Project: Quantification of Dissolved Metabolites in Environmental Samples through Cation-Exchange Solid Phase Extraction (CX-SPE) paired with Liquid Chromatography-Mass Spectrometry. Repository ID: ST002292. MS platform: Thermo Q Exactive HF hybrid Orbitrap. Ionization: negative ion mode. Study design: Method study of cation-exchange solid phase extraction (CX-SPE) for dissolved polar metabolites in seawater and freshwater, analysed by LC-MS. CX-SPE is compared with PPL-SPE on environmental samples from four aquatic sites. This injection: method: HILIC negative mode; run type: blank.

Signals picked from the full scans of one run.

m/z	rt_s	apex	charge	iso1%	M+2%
194.906	433	6.9e4	-	-	-
166.957	433	5.8e4	-	-	-
74.961	433	3.6e4	-	-	-
222.970	433	3.4e4	-	-	-
233.924	434	4.6e4	-	-	-
207.050	435	3.9e4	-	-	-
61.116	436	1.2e5	-	-	-
186.078	438	2.8e5	-	-	-
189.078	438	2.5e5	-	-	-
135.067	438	2.3e5	-	-	-
146.072	438	2.2e5	-	-	-
172.062	438	2.1e5	-	-	-
162.067	438	2.1e5	-	-	-
198.078	438	2.0e5	-	-	-
138.066	438	2.0e5	-	-	-
187.062	438	1.8e5	-	-	-
200.094	438	1.8e5	-	-	-
133.040	438	1.7e5	-	-	-
202.073	438	1.6e5	-	-	-
225.089	438	1.6e5	-	-	-
160.051	438	1.6e5	-	-	-
201.078	438	1.6e5	-	-	-
61.017	438	1.6e5	-	-	-
216.089	438	1.5e5	-	-	-
179.057	438	1.5e5	-	-	-
121.040	438	1.5e5	-	-	-
108.019	438	1.5e5	-	-	-
160.062	438	1.3e5	-	-	-
190.073	438	1.3e5	-	-	-
119.024	438	1.2e5	-	-	-
146.035	438	1.1e5	-	-	-
174.067	438	1.1e5	-	-	-
228.089	438	1.0e5	-	-	-
169.053	438	9.3e4	-	-	-
158.072	438	9.2e4	-	-	-
158.046	438	9.0e4	-	-	-
178.062	438	8.5e4	-	-	-
243.100	438	8.3e4	-	-	-
191.093	438	7.8e4	-	-	-
200.057	438	7.6e4	-	-	-
237.090	438	7.4e4	-	-	-
205.073	438	7.1e4	-	-	-
193.073	438	7.1e4	-	-	-
227.105	438	6.9e4	-	-	-
255.100	438	6.8e4	-	-	-
176.082	438	6.7e4	-	-	-
191.057	438	6.4e4	-	-	-
187.073	438	6.2e4	-	-	-
211.074	438	5.9e4	-	-	-
199.073	438	5.7e4	-	-	-
199.062	438	5.6e4	-	-	-
240.089	438	4.9e4	-	-	-
93.045	438	4.8e4	-	-	-
140.046	438	4.6e4	-	-	-
421.170	438	4.4e4	-	-	-
149.083	438	4.1e4	-	-	-
172.051	438	4.0e4	-	-	-
154.061	438	3.8e4	-	-	-
116.034	438	3.6e4	-	-	-
61.017	439	2.8e5	-	-	-
211.912	439	5.3e4	-	-	-
233.155	440	4.5e4	-	-	-
229.072	440	3.4e4	-	-	-
61.002	441	2.4e5	-	-	-
64.000	441	7.2e4	-	-	-
61.003	441	5.4e4	-	-	-
136.936	441	4.2e4	-	-	-
113.060	441	3.9e4	-	-	-
115.075	442	1.4e5	-	-	-
136.991	442	7.0e4	-	-	-
61.027	442	6.8e4	-	-	-
95.984	442	3.7e4	-	-	-
167.053	443	1.3e5	-	-	-
174.954	444	1.1e5	-	-	-
165.019	444	6.2e4	-	-	-
109.941	444	3.6e4	-	-	-
215.082	444	3.4e4	-	-	-
286.913	445	1.5e5	-	-	-
212.132	445	7.9e4	-	-	-
61.998	445	7.3e4	-	-	-
96.969	445	5.6e4	-	-	-
79.029	445	5.3e4	-	-	-
94.040	445	4.8e4	-	-	-
348.870	445	4.4e4	-	-	-
90.009	445	2.0e5	-	-	-
257.940	445	1.3e5	-	-	-
167.053	445	1.2e5	-	-	-
149.046	445	1.1e5	-	-	-
135.067	445	1.1e5	-	-	-
116.024	445	1.1e5	-	-	-
162.078	445	1.1e5	-	-	-
165.041	445	4.3e4	-	-	-
199.062	445	4.1e4	-	-	-
146.054	445	3.9e4	-	-	-
287.912	445	3.8e4	-	-	-
379.138	446	4.3e4	-	-	-
194.940	448	6.4e4	-	-	-
118.050	448	4.6e4	-	-	-
211.074	448	3.5e4	-	-	-
155.946	449	8.7e4	-	-	-
